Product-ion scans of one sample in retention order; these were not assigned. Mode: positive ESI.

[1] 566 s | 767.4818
767.477 : 53
693.453 : 8
593.530 : 8
580.542 : 16
579.542 : 26
553.505 : 11
552.501 : 29
551.501 : 64
551.407 : 6
538.483 : 6
537.481 : 24
524.471 : 7
341.299 : 7
314.273 : 7
313.269 : 28
301.211 : 5
299.260 : 6
285.244 : 7
239.233 : 7
221.223 : 6
216.984 : 18
199.980 : 7
198.975 : 100
195.004 : 6
179.062 : 6
161.098 : 5
111.116 : 7
97.106 : 6

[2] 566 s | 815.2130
753.465 : 9
537.491 : 9
418.996 : 11
417.029 : 8
415.035 : 15
400.975 : 7
373.072 : 14
360.023 : 15
359.026 : 22
357.060 : 20
356.071 : 23
355.069 : 100
344.968 : 10
303.021 : 16
300.061 : 27
299.060 : 69
286.014 : 17
285.007 : 50
281.055 : 11
245.920 : 8
241.094 : 12
240.094 : 19
239.093 : 67
226.041 : 9
225.041 : 33
221.082 : 7
168.056 : 7
167.058 : 19

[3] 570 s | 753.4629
753.461 : 52
580.541 : 23
579.536 : 48
565.517 : 16
539.500 : 4
538.490 : 38
537.484 : 48
497.217 : 6
489.260 : 4
475.245 : 9
313.272 : 15
300.270 : 4
299.260 : 15
285.239 : 9
267.266 : 5
239.236 : 12
225.211 : 4
216.983 : 18
198.975 : 100
193.192 : 4
191.069 : 5
176.995 : 5
166.172 : 4
151.148 : 7
137.132 : 5
137.059 : 5
123.120 : 6
109.105 : 5

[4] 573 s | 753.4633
753.470 : 54
647.421 : 5
581.541 : 9
580.530 : 22
579.532 : 42
579.455 : 6
565.518 : 9
538.493 : 19
537.488 : 55
537.401 : 5
509.452 : 4
497.210 : 7
341.301 : 5
313.270 : 17
300.258 : 5
299.255 : 5
285.245 : 7
267.265 : 5
255.014 : 5
240.241 : 5
239.238 : 9
216.988 : 9
198.974 : 100
198.942 : 5
137.134 : 4
123.122 : 6
109.106 : 13
107.092 : 5

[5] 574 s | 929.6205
929.619 : 100
781.525 : 1
781.478 : 1
760.523 : 1
759.509 : 2
687.392 : 5
674.372 : 2
673.375 : 5
660.372 : 2
659.364 : 4
646.336 : 2
645.342 : 9
566.509 : 3
565.531 : 2
552.500 : 1
537.487 : 2
428.206 : 1
347.087 : 2
342.329 : 2
328.289 : 1
314.277 : 2
313.265 : 3
301.269 : 1
237.111 : 3
198.973 : 2
195.003 : 12
176.074 : 1
137.135 : 2

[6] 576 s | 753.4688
753.465 : 79
581.538 : 8
580.538 : 25
580.473 : 5
579.527 : 47
566.509 : 6
565.517 : 15
538.490 : 12
537.487 : 83
511.235 : 8
497.222 : 5
475.240 : 11
437.202 : 11
423.197 : 8
327.284 : 9
313.269 : 15
299.260 : 12
243.054 : 5
216.986 : 18
199.977 : 10
198.974 : 100
181.101 : 5
137.122 : 7
123.053 : 5
109.107 : 11
107.091 : 6
97.107 : 9
95.085 : 9

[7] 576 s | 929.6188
929.622 : 100
753.459 : 1
689.394 : 1
688.390 : 3
687.390 : 7
673.373 : 1
646.343 : 5
645.346 : 10
645.274 : 1
567.521 : 1
566.516 : 1
565.512 : 1
551.506 : 2
538.495 : 1
383.178 : 1
347.094 : 1
342.299 : 2
341.301 : 3
300.257 : 3
299.255 : 3
244.909 : 1
221.103 : 1
199.978 : 1
195.002 : 7
140.075 : 1
127.036 : 1
126.076 : 1
124.093 : 1

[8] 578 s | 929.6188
929.620 : 100
689.395 : 1
688.398 : 2
687.388 : 7
674.383 : 1
673.370 : 1
659.368 : 1
647.342 : 1
646.341 : 5
645.341 : 11
631.328 : 1
587.500 : 1
567.523 : 1
566.523 : 2
565.510 : 1
551.498 : 2
365.104 : 1
343.305 : 1
342.306 : 1
341.299 : 3
328.289 : 1
300.257 : 2
299.259 : 3
299.230 : 1
195.000 : 5
145.050 : 1
125.087 : 1
101.079 : 1

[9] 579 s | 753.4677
753.468 : 63
679.419 : 6
581.536 : 6
580.536 : 33
579.528 : 41
579.478 : 12
567.508 : 7
566.513 : 8
565.514 : 17
538.485 : 28
537.483 : 63
475.229 : 9
341.297 : 6
340.005 : 5
327.283 : 5
313.273 : 25
299.258 : 15
269.280 : 5
267.264 : 11
239.235 : 26
216.984 : 11
211.205 : 5
198.973 : 100
195.002 : 8
110.105 : 5
109.107 : 9
97.109 : 5
95.094 : 6

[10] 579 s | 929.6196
929.623 : 100
759.515 : 6
754.509 : 3
688.392 : 3
687.396 : 8
645.333 : 8
633.504 : 3
593.469 : 4
552.517 : 3
537.485 : 3
490.310 : 3
433.194 : 3
365.098 : 3
342.136 : 3
341.301 : 5
327.259 : 3
300.249 : 3
299.259 : 4
288.194 : 3
245.226 : 3
239.136 : 3
223.127 : 3
209.088 : 3
198.965 : 3
195.986 : 3
195.003 : 18
145.055 : 3
119.089 : 3

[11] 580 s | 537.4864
537.487 : 24
497.272 : 6
408.791 : 6
365.166 : 9
311.273 : 6
309.109 : 9
299.291 : 8
283.286 : 14
282.278 : 100
281.299 : 12
274.272 : 9
257.264 : 8
253.043 : 29
239.239 : 6
236.132 : 5
227.043 : 5
225.221 : 9
225.032 : 6
196.142 : 9
165.114 : 6
137.134 : 9
124.121 : 9
123.122 : 6
119.084 : 6
110.111 : 15
109.100 : 12
97.109 : 10
95.091 : 18

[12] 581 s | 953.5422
732.417 : 13
731.419 : 33
729.269 : 3
712.289 : 3
711.270 : 5
677.344 : 6
676.354 : 20
675.356 : 39
675.293 : 6
621.295 : 9
620.289 : 22
620.230 : 4
619.293 : 42
565.228 : 8
564.236 : 33
563.224 : 100
527.292 : 3
471.236 : 9
416.181 : 8
415.169 : 29
415.124 : 4
205.124 : 11
201.087 : 3
164.114 : 4
163.113 : 33
159.083 : 4
150.062 : 3
149.062 : 11

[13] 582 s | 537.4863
426.815 : 4
426.788 : 4
365.136 : 3
351.115 : 3
318.787 : 5
309.102 : 19
307.120 : 4
299.302 : 20
299.063 : 4
284.286 : 12
283.814 : 4
283.279 : 20
282.277 : 100
281.296 : 17
256.260 : 9
253.045 : 8
237.108 : 4
225.221 : 7
181.082 : 5
168.099 : 4
167.112 : 5
149.098 : 4
137.135 : 8
124.086 : 7
109.103 : 15
98.096 : 4
97.103 : 5
95.090 : 10

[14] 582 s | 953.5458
733.324 : 5
732.429 : 16
731.422 : 38
729.287 : 8
712.304 : 5
711.234 : 5
677.359 : 9
676.349 : 19
675.350 : 37
675.281 : 8
621.293 : 7
620.287 : 15
619.288 : 41
619.235 : 5
619.183 : 5
565.227 : 9
564.225 : 33
563.226 : 100
513.208 : 6
471.237 : 10
416.181 : 4
415.169 : 18
225.147 : 5
205.120 : 11
190.092 : 5
163.111 : 21
123.046 : 5
122.114 : 5

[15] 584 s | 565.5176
565.525 : 29
563.371 : 18
463.466 : 7
327.333 : 10
326.263 : 10
311.305 : 15
310.308 : 52
310.265 : 7
309.328 : 23
298.241 : 7
297.143 : 8
283.279 : 23
282.278 : 100
282.236 : 11
281.291 : 9
280.260 : 7
275.177 : 7
265.180 : 16
247.168 : 14
209.163 : 7
181.057 : 8
165.090 : 10
149.098 : 11
145.103 : 8
141.095 : 6
109.104 : 23
107.050 : 8
95.089 : 9

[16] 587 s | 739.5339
739.532 : 100
736.479 : 7
586.449 : 6
569.387 : 9
566.523 : 20
565.519 : 63
552.529 : 20
552.495 : 13
551.504 : 58
509.471 : 13
509.444 : 10
497.307 : 16
483.295 : 12
475.321 : 7
470.277 : 7
423.197 : 7
384.285 : 6
369.303 : 6
300.256 : 9
299.259 : 25
285.235 : 10
253.248 : 7
239.236 : 16
237.118 : 6
176.993 : 6
123.122 : 11
111.120 : 9
95.087 : 10

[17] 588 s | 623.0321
623.032 : 99
558.017 : 37
541.011 : 8
540.006 : 100
517.459 : 21
478.980 : 9
477.988 : 59
475.992 : 33
455.989 : 18
415.969 : 21
413.973 : 15
393.969 : 29
353.961 : 8
351.954 : 9
331.951 : 17
309.956 : 8
290.928 : 8
275.163 : 29
269.937 : 7
257.152 : 12
247.166 : 17
230.159 : 7
229.158 : 28
219.099 : 11
201.163 : 9
191.105 : 13
149.099 : 11
125.994 : 8

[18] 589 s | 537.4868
537.490 : 39
535.432 : 6
381.795 : 7
365.165 : 14
363.788 : 6
319.796 : 7
318.792 : 5
311.297 : 5
310.312 : 6
309.102 : 14
299.303 : 16
284.285 : 8
283.279 : 28
282.277 : 100
281.293 : 5
256.237 : 9
253.038 : 26
239.237 : 11
235.132 : 5
225.222 : 9
211.199 : 7
207.218 : 7
185.087 : 5
177.098 : 5
151.147 : 8
109.104 : 19
99.070 : 6
95.087 : 19

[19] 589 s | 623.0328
623.030 : 98
558.015 : 33
541.009 : 12
540.004 : 100
478.987 : 9
477.987 : 55
475.993 : 26
457.990 : 7
455.985 : 19
415.974 : 20
413.975 : 22
411.977 : 9
393.968 : 27
391.974 : 7
373.965 : 7
351.957 : 18
333.948 : 6
331.951 : 15
329.963 : 7
311.948 : 6
292.920 : 9
291.935 : 6
289.939 : 12
287.938 : 6
275.165 : 6
248.976 : 7
229.158 : 9
125.992 : 6

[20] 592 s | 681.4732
679.438 : 11
605.374 : 8
551.263 : 7
538.489 : 9
537.489 : 20
511.443 : 8
510.454 : 34
509.458 : 100
467.224 : 7
437.200 : 16
423.191 : 15
405.160 : 10
379.196 : 6
299.253 : 7
295.273 : 6
285.235 : 10
271.223 : 13
253.143 : 6
251.152 : 6
232.213 : 6
211.203 : 10
155.014 : 6
152.106 : 7
151.148 : 9
151.113 : 7
119.085 : 7
116.074 : 6
109.079 : 7

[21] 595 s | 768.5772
693.438 : 6
579.534 : 21
552.507 : 26
551.504 : 62
537.489 : 13
428.345 : 7
427.337 : 15
410.334 : 9
409.332 : 13
341.270 : 7
313.275 : 15
299.253 : 9
239.236 : 37
216.987 : 11
199.976 : 9
198.975 : 100
195.001 : 16
172.109 : 10
171.102 : 37
153.093 : 36
149.096 : 9
147.082 : 7
135.081 : 13
134.104 : 10
133.103 : 98
109.101 : 9
109.070 : 7
95.089 : 6

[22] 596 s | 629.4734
629.476 : 100
527.368 : 2
450.220 : 2
417.289 : 2
394.300 : 2
393.300 : 2
378.203 : 2
377.189 : 2
375.247 : 2
372.105 : 3
363.165 : 2
360.010 : 2
356.073 : 2
354.997 : 2
298.288 : 2
291.259 : 2
261.131 : 2
256.143 : 2
239.084 : 2
233.153 : 2
209.060 : 2
195.169 : 2
195.096 : 3
175.074 : 4
166.015 : 2
165.096 : 2
163.074 : 2

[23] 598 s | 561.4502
561.450 : 14
559.525 : 7
477.388 : 6
292.161 : 15
291.157 : 41
263.161 : 12
249.147 : 18
247.168 : 9
245.150 : 11
237.111 : 26
235.096 : 18
232.140 : 12
231.138 : 61
225.111 : 22
210.119 : 10
209.153 : 9
209.117 : 54
208.104 : 13
207.101 : 100
203.140 : 11
203.108 : 6
191.108 : 7
189.126 : 14
189.089 : 10
187.148 : 7
179.107 : 17
153.056 : 6
151.039 : 17

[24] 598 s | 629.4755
629.471 : 100
625.509 : 11
585.491 : 13
527.341 : 11
515.417 : 12
504.364 : 9
503.366 : 20
394.297 : 12
382.828 : 9
377.170 : 17
360.010 : 10
355.069 : 24
331.181 : 10
297.121 : 9
267.126 : 13
250.157 : 11
249.147 : 61
249.112 : 12
231.138 : 10
224.040 : 14
223.066 : 29
208.167 : 11
194.162 : 11
193.157 : 17
135.119 : 14
133.101 : 10
115.114 : 11
101.066 : 9

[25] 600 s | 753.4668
753.466 : 68
583.431 : 4
580.538 : 10
579.532 : 25
565.524 : 11
538.488 : 20
537.485 : 41
537.397 : 3
511.351 : 3
511.316 : 4
497.222 : 7
489.251 : 7
483.294 : 6
483.222 : 5
475.241 : 7
437.169 : 4
423.229 : 4
341.298 : 3
313.270 : 10
301.219 : 5
299.258 : 9
285.237 : 4
239.236 : 3
225.214 : 4
216.985 : 10
198.975 : 100
195.004 : 4
176.995 : 5

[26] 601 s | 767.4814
767.479 : 64
580.545 : 3
579.536 : 6
553.516 : 4
552.500 : 18
551.511 : 24
538.487 : 3
537.492 : 5
511.249 : 5
489.271 : 6
483.211 : 5
437.202 : 3
313.271 : 11
302.972 : 4
301.214 : 8
299.259 : 4
285.235 : 4
239.236 : 6
239.123 : 3
221.081 : 3
216.986 : 8
214.955 : 3
199.977 : 3
198.975 : 100
195.003 : 4
137.134 : 5
124.093 : 3
109.107 : 3

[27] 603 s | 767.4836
767.484 : 51
749.493 : 3
580.534 : 3
579.534 : 10
552.507 : 9
551.499 : 33
537.496 : 6
511.244 : 3
489.266 : 3
409.207 : 3
400.191 : 2
319.184 : 2
313.271 : 8
301.216 : 6
285.241 : 4
275.136 : 3
257.254 : 2
247.056 : 2
239.239 : 7
225.229 : 3
225.106 : 3
216.987 : 13
201.110 : 3
200.980 : 3
199.973 : 4
198.975 : 100
194.993 : 3
169.198 : 2

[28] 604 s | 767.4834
767.483 : 47
765.435 : 3
619.089 : 3
580.524 : 3
579.537 : 12
553.518 : 3
552.500 : 9
551.505 : 22
549.451 : 3
538.489 : 5
537.492 : 4
537.446 : 5
511.235 : 3
489.257 : 5
438.217 : 3
437.205 : 5
423.196 : 3
409.174 : 3
341.303 : 3
313.272 : 8
284.971 : 3
254.250 : 3
216.984 : 23
198.976 : 100
194.999 : 3
165.091 : 3
151.151 : 3
123.118 : 6

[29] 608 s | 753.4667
753.463 : 49
581.546 : 3
580.537 : 4
579.542 : 6
565.517 : 7
565.461 : 2
539.492 : 3
538.488 : 4
537.484 : 23
497.222 : 4
490.261 : 2
475.246 : 7
423.196 : 3
365.139 : 2
313.269 : 6
299.247 : 3
239.237 : 3
216.983 : 15
199.982 : 4
198.975 : 100
176.990 : 5

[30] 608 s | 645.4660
645.472 : 77
643.456 : 28
545.402 : 6
544.402 : 45
543.398 : 100
543.332 : 10
516.347 : 5
515.427 : 6
515.366 : 11
514.354 : 18
500.328 : 7
499.327 : 14
487.323 : 7
393.179 : 5
363.206 : 5
331.092 : 5
251.127 : 10
236.092 : 6
223.093 : 8
197.229 : 7
189.059 : 5
187.074 : 7
179.074 : 6
175.035 : 5
120.965 : 10
107.970 : 5
103.018 : 7
95.089 : 9

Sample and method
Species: Bacillus subtilis
Mass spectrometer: maXis
Strain: EA-CB0015
Genotype: morphotype S
Study: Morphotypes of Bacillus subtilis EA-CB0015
